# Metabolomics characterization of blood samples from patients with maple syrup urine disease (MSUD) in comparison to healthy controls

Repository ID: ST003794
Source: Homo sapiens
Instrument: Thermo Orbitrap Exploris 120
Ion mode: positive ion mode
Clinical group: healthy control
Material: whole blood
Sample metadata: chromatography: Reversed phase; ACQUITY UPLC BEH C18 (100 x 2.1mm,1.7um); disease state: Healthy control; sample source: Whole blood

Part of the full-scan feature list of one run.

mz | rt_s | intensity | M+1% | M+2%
159.113 | 94 | 1.5e6 | - | -
203.139 | 94 | 1.4e6 | - | -
438.586 | 94 | 1.4e6 | 52 | -
367.150 | 94 | 1.3e6 | - | -
472.240 | 94 | 1.2e6 | - | -
310.176 | 94 | 1.2e6 | - | -
276.144 | 94 | 1.0e6 | - | -
189.123 | 94 | 9.3e5 | - | -
428.079 | 94 | 9.3e5 | - | -
270.145 | 94 | 8.9e5 | - | -
167.056 | 94 | 8.8e5 | - | -
194.118 | 94 | 8.0e5 | - | -
886.264 | 94 | 7.5e5 | - | -
210.113 | 94 | 6.7e5 | - | -
340.684 | 94 | 6.5e5 | - | -
378.133 | 94 | 6.4e5 | - | -
223.108 | 94 | 5.8e5 | - | -
322.077 | 94 | 5.7e5 | - | -
475.150 | 94 | 5.6e5 | - | -
281.113 | 94 | 5.6e5 | - | -
212.092 | 94 | 5.5e5 | - | -
102.128 | 94 | 5.5e5 | - | -
249.054 | 94 | 5.3e5 | - | -
382.179 | 94 | 5.3e5 | - | -
224.128 | 94 | 5.2e5 | - | -
180.102 | 94 | 5.1e5 | - | -
138.091 | 94 | 5.1e5 | - | -
461.249 | 94 | 5.1e5 | - | -
257.113 | 94 | 5.0e5 | - | -
414.906 | 94 | 4.5e5 | - | -
223.523 | 94 | 4.1e5 | - | -
581.249 | 94 | 4.1e5 | - | -
253.640 | 94 | 4.0e5 | - | -
290.160 | 94 | 3.7e5 | - | -
467.262 | 94 | 3.7e5 | - | -
593.300 | 94 | 3.5e5 | - | -
68.129 | 94 | 3.4e5 | - | -
676.586 | 94 | 3.3e5 | - | -
259.075 | 94 | 3.1e5 | - | -
213.123 | 94 | 2.9e5 | - | -
168.065 | 94 | 2.8e5 | - | -
226.107 | 94 | 2.7e5 | - | -
182.081 | 94 | 2.5e5 | - | -
237.088 | 94 | 2.3e5 | - | -
244.166 | 94 | 2.2e5 | - | -
484.117 | 94 | 2.1e5 | - | -
154.050 | 94 | 2.0e5 | - | -
242.152 | 94 | 2.0e5 | - | -
295.129 | 95 | 1.5e6 | - | -
221.092 | 95 | 9.6e5 | - | -
78.882 | 95 | 8.9e5 | - | -
92.029 | 95 | 8.2e5 | - | -
78.898 | 95 | 7.8e5 | - | -
92.011 | 95 | 7.4e5 | - | -
623.319 | 95 | 7.3e5 | - | -
273.655 | 95 | 5.6e5 | - | -
92.048 | 95 | 5.2e5 | - | -
91.992 | 95 | 5.1e5 | - | -
217.155 | 95 | 5.0e5 | - | -
235.671 | 95 | 4.9e5 | - | -
279.134 | 95 | 4.2e5 | - | -
574.694 | 95 | 4.2e5 | - | -
244.645 | 95 | 3.4e5 | - | -
196.097 | 95 | 3.2e5 | - | -
192.138 | 95 | 3.0e5 | - | -
916.413 | 95 | 2.9e5 | - | -
238.107 | 95 | 2.5e5 | - | -
252.123 | 95 | 2.4e5 | - | -
422.159 | 95 | 2.2e5 | - | -
236.128 | 95 | 2.0e5 | - | -
425.998 | 95 | 2.0e5 | - | -
244.658 | 95 | 1.9e5 | - | -
131.049 | 95 | 1.5e6 | - | -
240.102 | 95 | 1.3e6 | - | -
167.084 | 95 | 1.1e6 | - | -
309.174 | 95 | 1.1e6 | - | -
217.105 | 95 | 1.0e6 | - | -
213.098 | 95 | 7.3e5 | - | -
621.946 | 95 | 6.5e5 | - | -
78.866 | 95 | 6.2e5 | - | -
78.914 | 95 | 6.1e5 | - | -
360.202 | 95 | 5.9e5 | - | -
103.054 | 95 | 5.6e5 | - | -
623.569 | 95 | 5.0e5 | - | -
831.922 | 95 | 4.9e5 | - | -
712.649 | 95 | 4.8e5 | - | -
240.181 | 95 | 4.2e5 | - | -
574.494 | 95 | 4.0e5 | - | -
619.193 | 95 | 3.9e5 | - | -
431.226 | 95 | 3.8e5 | - | -
325.679 | 95 | 3.4e5 | - | -
837.075 | 95 | 3.4e5 | - | -
715.795 | 95 | 3.1e5 | - | -
302.160 | 95 | 3.0e5 | - | -
420.144 | 95 | 2.8e5 | - | -
243.170 | 95 | 2.7e5 | - | -
482.272 | 95 | 2.4e5 | - | -
237.123 | 95 | 2.2e5 | - | -
717.816 | 95 | 1.6e6 | 77 | -
192.066 | 95 | 1.4e6 | - | -
830.755 | 95 | 1.3e6 | 78 | -
712.220 | 95 | 1.3e6 | - | -
246.145 | 95 | 9.8e5 | - | -
712.507 | 95 | 9.7e5 | - | -
674.300 | 95 | 9.7e5 | 44 | -
407.715 | 95 | 9.4e5 | 42 | -
220.118 | 95 | 8.3e5 | - | -
244.663 | 95 | 8.2e5 | - | -
461.012 | 95 | 7.6e5 | 44 | -
407.882 | 95 | 7.4e5 | - | -
425.167 | 95 | 7.2e5 | - | -
461.263 | 95 | 7.0e5 | - | -
522.272 | 95 | 6.7e5 | 61 | -
219.134 | 95 | 6.7e5 | - | -
489.057 | 95 | 6.6e5 | - | -
231.084 | 95 | 6.4e5 | - | -
538.531 | 95 | 6.4e5 | - | -
538.782 | 95 | 6.2e5 | - | -
488.856 | 95 | 6.1e5 | - | -
630.783 | 95 | 6.0e5 | 64 | -
407.548 | 95 | 5.8e5 | 68 | -
712.793 | 95 | 5.4e5 | - | -
489.257 | 95 | 5.2e5 | - | -
251.665 | 95 | 4.5e5 | - | -
757.799 | 95 | 4.2e5 | - | -
302.196 | 95 | 3.8e5 | - | -
81.521 | 95 | 3.7e5 | - | -
169.061 | 95 | 3.6e5 | - | -
283.668 | 95 | 3.2e5 | - | -
486.166 | 95 | 3.1e5 | - | -
239.139 | 95 | 3.0e5 | - | -
431.026 | 95 | 2.9e5 | - | -
715.939 | 95 | 2.8e5 | - | -
431.427 | 95 | 2.6e5 | - | -
681.752 | 95 | 2.4e5 | - | -
652.806 | 95 | 2.2e5 | - | -
111.039 | 95 | 2.0e5 | - | -
182.985 | 95 | 2.0e5 | - | -
712.363 | 96 | 1.5e6 | 15 | -
287.161 | 96 | 1.4e6 | 23 | -
712.077 | 96 | 1.2e6 | - | -
623.444 | 96 | 8.4e5 | - | -
830.589 | 96 | 7.8e5 | 168 | -
334.140 | 96 | 7.8e5 | - | -
379.203 | 96 | 7.7e5 | 50 | -
82.537 | 96 | 5.7e5 | - | -
100.011 | 96 | 5.6e5 | - | -
342.131 | 96 | 5.4e5 | - | -
623.193 | 96 | 5.3e5 | - | -
458.147 | 96 | 5.3e5 | - | -
573.315 | 96 | 4.8e5 | - | -
392.149 | 96 | 4.7e5 | - | -
253.118 | 96 | 4.5e5 | - | -
609.118 | 96 | 4.4e5 | - | -
830.422 | 96 | 4.1e5 | - | -
370.227 | 96 | 3.5e5 | - | -
199.988 | 96 | 3.5e5 | - | -
310.140 | 96 | 3.0e5 | - | -
171.993 | 96 | 1.9e5 | - | -
108.518 | 96 | 1.8e5 | - | -
261.131 | 96 | 5.7e5 | - | -
207.110 | 96 | 5.0e5 | - | -
506.758 | 96 | 3.1e5 | - | -
304.150 | 96 | 2.9e5 | - | -
100.076 | 96 | 1.4e6 | - | -
415.255 | 96 | 8.6e5 | - | -
598.799 | 96 | 7.1e5 | 61 | -
397.226 | 96 | 5.7e5 | - | -
276.181 | 96 | 5.6e5 | - | -
498.943 | 96 | 4.9e5 | 73 | -
275.110 | 96 | 4.5e5 | - | -
170.081 | 96 | 4.4e5 | - | -
267.134 | 96 | 4.4e5 | - | -
111.519 | 96 | 2.6e5 | - | -
300.202 | 96 | 1.2e6 | - | -
159.092 | 96 | 1.1e6 | - | -
207.113 | 96 | 1.0e6 | - | -
146.060 | 96 | 8.6e5 | - | -
283.175 | 96 | 7.7e5 | - | -
146.118 | 96 | 5.1e5 | - | -
206.094 | 96 | 5.1e5 | - | -
170.060 | 96 | 4.6e5 | - | -
182.069 | 96 | 3.5e5 | - | -
487.149 | 96 | 2.9e5 | - | -
157.084 | 96 | 2.8e5 | - | -
586.285 | 96 | 2.7e5 | - | -
362.156 | 96 | 2.4e5 | - | -
328.176 | 96 | 2.3e5 | - | -
574.311 | 97 | 1.3e6 | 36 | -
933.001 | 97 | 1.1e6 | - | -
856.970 | 97 | 1.1e6 | - | -
696.361 | 97 | 9.5e5 | - | -
574.060 | 97 | 9.0e5 | 90 | -
869.699 | 97 | 6.6e5 | - | -
713.225 | 97 | 6.3e5 | - | -
100.510 | 97 | 5.5e5 | - | -
709.889 | 97 | 5.5e5 | - | -
845.867 | 97 | 5.3e5 | - | -
769.425 | 97 | 5.3e5 | - | -
778.337 | 97 | 3.9e5 | - | -
